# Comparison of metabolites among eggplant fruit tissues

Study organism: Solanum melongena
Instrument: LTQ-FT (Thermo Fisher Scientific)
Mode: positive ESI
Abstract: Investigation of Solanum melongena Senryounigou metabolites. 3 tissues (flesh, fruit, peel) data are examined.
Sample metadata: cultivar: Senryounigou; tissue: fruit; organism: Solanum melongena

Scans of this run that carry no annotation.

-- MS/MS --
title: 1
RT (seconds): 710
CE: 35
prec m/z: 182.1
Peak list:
136.1 = 27
165.1 = 100
166.1 = 9

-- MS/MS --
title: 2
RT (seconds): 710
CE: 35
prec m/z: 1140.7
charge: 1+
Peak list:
1010.7 = 6
1053.7 = 5
1081.6 = 100
1082.6 = 71
1083.7 = 17
1084.7 = 5
1111.8 = 5
1121.6 = 38
1122.7 = 23
1123.8 = 7

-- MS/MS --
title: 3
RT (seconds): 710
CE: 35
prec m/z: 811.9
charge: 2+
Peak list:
666.1 = 14
667.0 = 5
679.8 = 37
680.5 = 31
722.4 = 10
723.2 = 8
727.6 = 4
736.6 = 100
737.6 = 18
788.0 = 17
789.1 = 4
793.5 = 6
994.5 = 5
1065.5 = 8
1164.6 = 18
1165.7 = 9
1166.5 = 4
1221.6 = 6
1222.7 = 5

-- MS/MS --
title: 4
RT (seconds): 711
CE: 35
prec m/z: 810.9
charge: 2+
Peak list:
666.1 = 15
666.9 = 5
680.1 = 60
681.1 = 11
722.7 = 20
723.6 = 4
727.7 = 5
736.6 = 100
737.5 = 23
788.1 = 16
789.0 = 4
793.5 = 7
1065.5 = 10
1066.5 = 7
1164.6 = 21
1165.6 = 12
1221.6 = 8
1222.7 = 8

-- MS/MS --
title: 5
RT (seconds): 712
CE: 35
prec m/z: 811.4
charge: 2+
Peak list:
665.9 = 7
666.7 = 14
679.8 = 33
680.5 = 30
722.6 = 15
723.6 = 6
727.7 = 6
736.7 = 100
737.6 = 21
788.2 = 19
793.1 = 9
794.0 = 6
994.3 = 6
1065.5 = 11
1066.5 = 5
1164.6 = 17
1165.6 = 12
1166.6 = 5
1221.6 = 10
1222.6 = 5

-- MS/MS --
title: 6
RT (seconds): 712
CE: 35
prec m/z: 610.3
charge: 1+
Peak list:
195.2 = 14
236.2 = 10
365.3 = 15
366.3 = 6
368.4 = 8
397.3 = 94
398.4 = 26
399.4 = 4
434.2 = 5
436.2 = 15
437.4 = 5
448.3 = 100
449.3 = 26
577.3 = 25
578.5 = 8

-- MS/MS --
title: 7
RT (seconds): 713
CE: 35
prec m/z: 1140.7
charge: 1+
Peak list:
1081.6 = 100
1082.7 = 71
1083.7 = 25
1084.7 = 11
1111.7 = 6
1121.7 = 43
1122.7 = 24
1123.7 = 11

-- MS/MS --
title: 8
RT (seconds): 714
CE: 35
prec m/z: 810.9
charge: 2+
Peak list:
308.2 = 6
538.5 = 5
666.0 = 33
667.2 = 5
679.9 = 67
680.6 = 55
681.6 = 12
722.3 = 14
723.2 = 17
727.6 = 6
728.5 = 6
736.4 = 100
737.1 = 84
738.0 = 13
788.1 = 32
789.0 = 7
793.3 = 12
794.3 = 4
795.4 = 4
994.5 = 6
1065.5 = 13
1066.6 = 10
1164.6 = 32
1165.5 = 21
1166.7 = 9
1221.5 = 12
1222.6 = 10

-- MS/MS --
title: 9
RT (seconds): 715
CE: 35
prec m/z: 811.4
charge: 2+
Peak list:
665.9 = 8
666.6 = 10
679.9 = 33
680.5 = 36
722.6 = 14
728.1 = 5
736.6 = 100
737.6 = 21
788.2 = 16
789.2 = 4
793.3 = 8
1065.5 = 12
1066.6 = 5
1164.6 = 19
1165.6 = 11
1221.6 = 7
1222.6 = 5

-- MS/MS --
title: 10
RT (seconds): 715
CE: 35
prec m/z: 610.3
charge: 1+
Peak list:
195.1 = 18
236.2 = 8
365.2 = 14
366.3 = 5
368.3 = 8
395.3 = 4
396.4 = 7
397.3 = 99
398.3 = 24
399.4 = 4
436.2 = 14
448.2 = 100
449.3 = 24
450.3 = 4
577.3 = 26
578.4 = 11

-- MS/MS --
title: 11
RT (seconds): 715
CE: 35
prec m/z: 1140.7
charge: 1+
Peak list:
1010.6 = 6
1053.6 = 8
1081.6 = 100
1082.7 = 57
1083.7 = 19
1084.7 = 9
1121.6 = 44
1122.7 = 28
1123.6 = 12

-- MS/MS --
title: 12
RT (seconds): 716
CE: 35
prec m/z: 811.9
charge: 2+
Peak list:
666.1 = 17
667.0 = 7
680.0 = 81
681.0 = 16
682.0 = 4
722.7 = 21
723.5 = 6
727.5 = 5
728.2 = 5
736.5 = 100
737.1 = 75
738.0 = 9
788.1 = 27
789.2 = 6
793.2 = 9
994.5 = 5
1065.6 = 12
1066.5 = 6
1164.5 = 23
1165.5 = 21
1166.6 = 5
1221.5 = 11
1222.6 = 9
